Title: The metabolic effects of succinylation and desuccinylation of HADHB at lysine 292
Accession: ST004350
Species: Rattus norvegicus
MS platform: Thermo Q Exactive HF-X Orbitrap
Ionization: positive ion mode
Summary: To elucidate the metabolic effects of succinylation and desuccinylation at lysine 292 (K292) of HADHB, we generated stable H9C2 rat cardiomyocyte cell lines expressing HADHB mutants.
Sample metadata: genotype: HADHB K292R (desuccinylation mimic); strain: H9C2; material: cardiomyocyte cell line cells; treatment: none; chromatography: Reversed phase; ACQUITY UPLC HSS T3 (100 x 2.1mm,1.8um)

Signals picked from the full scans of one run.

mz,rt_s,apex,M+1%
121.0235,525,9.2e6,-
140.9856,525,8.8e6,-
372.9632,525,8.5e6,-
180.0448,525,8.5e6,-
89.5071,526,1.2e8,-
403.3605,526,5.8e7,27
760.5803,526,3.8e7,-
158.9865,526,2.2e7,-
399.7645,526,2.2e7,42
400.7656,526,2.2e7,56
724.5235,526,2.0e7,-
89.0087,526,1.9e7,-
132.0356,526,1.9e7,-
130.5331,526,1.9e7,-
114.0172,526,1.5e7,-
153.9930,526,1.4e7,-
99.5126,526,1.1e7,-
133.0327,526,1.0e7,-
478.3289,526,8.2e6,-
81.5211,527,4.7e7,-
111.5230,528,1.0e7,-
369.3526,529,1.0e7,32
204.9950,529,8.2e6,-
151.0051,530,1.8e7,-
83.0610,531,1.4e8,-
140.0110,531,8.8e6,-
187.0455,535,2.1e7,-
591.9813,535,8.7e6,22
213.9827,538,1.1e7,-
109.0227,543,5.8e7,-
152.9948,543,1.8e7,-
196.0173,543,3.1e7,5
154.9904,544,2.6e8,-
110.5219,544,8.4e7,-
110.0205,545,9.7e8,-
89.5073,545,1.4e8,-
98.5126,545,1.4e8,-
234.9570,545,2.3e7,-
88.5096,545,1.0e7,-
99.0143,545,8.6e6,-
138.4953,545,8.3e6,-
126.0333,546,1.4e7,-
97.5147,546,8.3e6,-
155.9938,548,1.1e7,-
80.0500,551,1.0e7,-
84.0812,562,9.4e6,-
88.0763,567,1.5e7,-
80.0500,567,1.0e7,-
80.0500,571,9.1e6,-
89.5072,573,6.0e7,1
84.0812,584,1.1e7,-
84.0812,590,1.1e7,-
89.5072,591,3.3e7,-
